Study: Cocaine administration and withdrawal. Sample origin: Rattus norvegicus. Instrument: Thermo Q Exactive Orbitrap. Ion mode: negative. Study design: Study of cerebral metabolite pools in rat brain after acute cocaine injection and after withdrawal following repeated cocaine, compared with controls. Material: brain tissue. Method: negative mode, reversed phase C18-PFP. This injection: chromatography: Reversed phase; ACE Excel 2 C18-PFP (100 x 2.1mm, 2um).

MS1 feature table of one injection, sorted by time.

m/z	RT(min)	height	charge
665.0	0.94	4.6e5	1
817.0	0.94	2.0e5	1
533.8	0.94	1.4e5	1
415.2	0.98	1.2e5	1
190.0	0.98	9.3e4	1
160.0	1.01	6.5e4	-
665.1	1.01	5.2e5	1
283.1	1.01	9.0e4	1
305.0	1.03	9.2e4	1
226.1	1.03	8.3e4	1
111.0	1.05	9.9e4	-
181.0	1.05	1.6e5	1
366.1	1.05	7.5e4	1
243.1	1.06	1.0e5	1
151.0	1.09	6.5e5	1
349.2	1.09	9.9e4	1
148.0	1.09	3.0e5	1
979.1	1.09	1.1e5	1
976.0	1.10	9.4e4	1
122.0	1.13	6.1e4	1
827.1	1.15	9.0e5	1
183.0	1.15	7.2e4	-
755.1	1.16	1.2e5	1
346.1	1.20	7.0e4	1
135.0	1.25	1.1e5	1
168.0	1.25	5.7e4	1
963.0	1.25	5.5e4	1
989.1	1.30	1.0e6	1
242.1	1.32	1.9e5	1
737.4	1.38	1.7e5	-
236.1	1.38	1.0e5	1
329.0	1.38	5.8e4	1
130.0	1.39	7.8e5	1
818.4	1.39	3.8e5	1
899.4	1.40	2.3e5	1
980.4	1.40	2.0e5	1
278.1	1.40	2.8e5	1
557.0	1.40	1.6e5	1
318.0	1.41	7.1e4	1
521.9	1.43	1.1e5	1
